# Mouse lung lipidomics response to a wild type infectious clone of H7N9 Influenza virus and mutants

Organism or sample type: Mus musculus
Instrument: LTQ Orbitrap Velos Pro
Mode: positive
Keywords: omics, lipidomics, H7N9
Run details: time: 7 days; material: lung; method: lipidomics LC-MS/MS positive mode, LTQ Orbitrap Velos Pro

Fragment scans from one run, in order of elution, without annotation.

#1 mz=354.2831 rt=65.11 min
mz 103.070 abund 100.0, mz 175.051 abund 63.8, mz 336.366 abund 7.4, mz 337.216 abund 30.7

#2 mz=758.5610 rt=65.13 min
mz 184.015 abund 100.0, mz 281.011 abund 14.1, mz 364.284 abund 25.0, mz 367.337 abund 16.0, mz 392.285 abund 56.7, mz 395.354 abund 8.9, mz 420.324 abund 27.4, mz 429.080 abund 7.3, mz 503.134 abund 15.4, mz 617.604 abund 12.2, mz 698.558 abund 49.8, mz 699.544 abund 31.0, mz 739.866 abund 7.8, mz 740.690 abund 23.6

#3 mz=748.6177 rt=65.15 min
mz 184.005 abund 100.0, mz 364.277 abund 30.2, mz 385.290 abund 11.6, mz 607.638 abund 12.8, mz 730.700 abund 8.7

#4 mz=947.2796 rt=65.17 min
mz 603.732 abund 22.9, mz 663.632 abund 25.4, mz 664.644 abund 30.4, mz 665.706 abund 24.3, mz 667.734 abund 27.2, mz 785.833 abund 29.0, mz 820.799 abund 27.5, mz 836.733 abund 26.1, mz 837.981 abund 27.1, mz 865.970 abund 47.9, mz 883.846 abund 100.0, mz 902.094 abund 41.8, mz 928.863 abund 99.5, mz 929.902 abund 89.9

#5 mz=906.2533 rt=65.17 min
mz 149.044 abund 47.8, mz 167.054 abund 10.4, mz 221.083 abund 60.1, mz 225.042 abund 39.8, mz 239.093 abund 29.4, mz 281.050 abund 37.8, mz 285.008 abund 34.6, mz 299.060 abund 50.7, mz 341.016 abund 55.2, mz 355.068 abund 100.0, mz 359.027 abund 87.9, mz 400.983 abund 15.5, mz 415.034 abund 17.1, mz 429.087 abund 30.1

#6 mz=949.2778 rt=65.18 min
mz 590.042 abund 19.8, mz 599.836 abund 21.1, mz 668.711 abund 27.7, mz 693.535 abund 28.2, mz 783.883 abund 32.7, mz 786.617 abund 38.5, mz 837.875 abund 29.4, mz 838.875 abund 87.3, mz 864.749 abund 100.0, mz 913.782 abund 40.4, mz 917.074 abund 36.2, mz 917.839 abund 25.8, mz 930.885 abund 55.4, mz 931.878 abund 67.8

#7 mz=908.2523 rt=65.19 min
mz 149.044 abund 79.5, mz 221.083 abund 85.7, mz 225.042 abund 56.1, mz 239.094 abund 39.4, mz 281.050 abund 43.9, mz 285.008 abund 44.0, mz 299.060 abund 57.9, mz 341.016 abund 53.3, mz 355.068 abund 100.0, mz 356.068 abund 50.3, mz 357.066 abund 51.0, mz 359.027 abund 91.7, mz 360.027 abund 40.0, mz 361.024 abund 47.4

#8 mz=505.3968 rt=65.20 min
mz 175.053 abund 6.2, mz 281.074 abund 15.7, mz 282.047 abund 7.0, mz 283.104 abund 22.7, mz 406.346 abund 4.9, mz 417.000 abund 9.0, mz 445.517 abund 7.5, mz 447.367 abund 12.2, mz 459.380 abund 6.4, mz 460.383 abund 24.3, mz 469.450 abund 7.3, mz 487.396 abund 100.0, mz 488.371 abund 22.9, mz 496.722 abund 12.6

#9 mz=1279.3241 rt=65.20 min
mz 281.262 abund 44.3, mz 324.974 abund 51.7, mz 341.072 abund 85.6, mz 355.202 abund 59.2, mz 371.225 abund 85.2, mz 372.129 abund 40.9, mz 429.120 abund 69.0, mz 430.272 abund 88.3, mz 431.084 abund 96.7, mz 445.136 abund 100.0, mz 520.212 abund 46.0, mz 911.983 abund 45.0, mz 1262.316 abund 75.4, mz 1264.234 abund 41.9

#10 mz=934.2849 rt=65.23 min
mz 355.168 abund 22.6, mz 429.206 abund 37.4, mz 578.719 abund 30.1, mz 605.632 abund 25.4, mz 606.664 abund 51.3, mz 613.728 abund 22.2, mz 631.891 abund 42.8, mz 650.768 abund 31.6, mz 756.702 abund 33.9, mz 870.869 abund 81.3, mz 871.964 abund 39.6, mz 888.671 abund 38.0, mz 915.951 abund 100.0, mz 916.838 abund 94.2

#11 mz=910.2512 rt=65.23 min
mz 149.044 abund 96.0, mz 221.083 abund 86.1, mz 225.041 abund 59.2, mz 239.093 abund 38.5, mz 299.060 abund 53.7, mz 301.057 abund 41.8, mz 341.016 abund 47.3, mz 343.014 abund 63.5, mz 355.068 abund 55.0, mz 356.069 abund 60.0, mz 357.066 abund 100.0, mz 359.028 abund 67.6, mz 360.027 abund 46.7, mz 361.024 abund 90.9

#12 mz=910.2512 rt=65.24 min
mz 340.982 abund 12.3, mz 342.026 abund 14.7, mz 342.999 abund 25.0, mz 355.150 abund 29.7, mz 356.062 abund 27.7, mz 357.078 abund 48.7, mz 358.047 abund 18.3, mz 359.057 abund 11.5, mz 429.113 abund 40.7, mz 430.138 abund 50.7, mz 431.107 abund 100.0, mz 432.097 abund 45.1, mz 433.093 abund 38.3, mz 893.094 abund 13.1
